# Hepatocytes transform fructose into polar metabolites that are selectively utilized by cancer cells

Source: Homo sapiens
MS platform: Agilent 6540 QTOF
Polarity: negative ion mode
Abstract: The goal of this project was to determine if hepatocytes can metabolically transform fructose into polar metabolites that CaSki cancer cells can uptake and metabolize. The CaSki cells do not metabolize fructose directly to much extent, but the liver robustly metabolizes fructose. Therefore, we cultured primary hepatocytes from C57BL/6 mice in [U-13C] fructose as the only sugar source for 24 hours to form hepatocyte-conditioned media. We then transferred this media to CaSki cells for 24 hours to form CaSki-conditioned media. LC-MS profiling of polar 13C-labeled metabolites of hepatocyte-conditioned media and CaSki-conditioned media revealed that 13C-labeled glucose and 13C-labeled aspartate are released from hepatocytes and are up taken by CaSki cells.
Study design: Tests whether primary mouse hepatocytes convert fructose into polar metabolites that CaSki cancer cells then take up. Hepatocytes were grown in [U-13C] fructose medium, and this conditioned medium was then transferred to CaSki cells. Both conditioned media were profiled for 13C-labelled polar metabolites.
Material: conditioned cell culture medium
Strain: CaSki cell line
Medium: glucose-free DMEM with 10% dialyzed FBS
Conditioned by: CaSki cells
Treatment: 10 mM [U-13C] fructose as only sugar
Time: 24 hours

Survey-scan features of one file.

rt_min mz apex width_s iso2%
20.84 1275.076 7.2e2 10 -
20.84 878.214 6.9e2 30 -
20.84 1311.562 5.7e2 17 -
20.85 96.987 1.5e3 19 -
20.85 346.871 1.2e3 7 -
20.85 909.025 7.7e2 14 -
20.85 1301.577 7.5e2 29 -
20.85 803.076 6.5e2 11 -
20.87 825.052 1.4e3 18 -
20.87 944.027 1.4e3 75 -
20.87 166.058 8.9e2 10 -
20.87 860.389 7.3e2 8 -
20.87 720.768 5.4e2 11 -
20.89 979.351 1.2e3 45 -
20.89 1285.072 6.1e2 8 -
20.90 754.087 1.7e3 27 -
20.90 898.710 7.8e2 24 -
20.90 1226.605 7.3e2 44 -
20.90 1076.661 6.1e2 17 -
20.90 91.022 5.8e2 12 -
20.92 324.977 8.7e2 21 -
20.92 430.858 7.3e2 13 -
20.94 364.882 1.2e3 64 -
20.94 99.043 1.2e3 54 -
20.94 186.977 1.2e3 28 -
20.94 1037.163 9.0e2 22 -
20.95 124.973 1.6e3 45 -
20.95 614.809 1.3e3 30 -
20.95 1120.646 1.0e3 56 -
20.95 1131.639 5.9e2 19 -
20.95 590.823 5.8e2 10 -
20.95 325.191 5.5e2 11 -
20.97 548.834 1.2e3 33 -
20.97 931.005 1.1e3 15 -
20.97 236.936 6.0e2 14 -
20.99 250.943 1.5e3 74 -
20.99 165.978 9.3e2 10 -
20.99 789.742 8.0e2 35 -
20.99 910.718 7.4e2 32 -
20.99 58.999 7.2e2 26 -
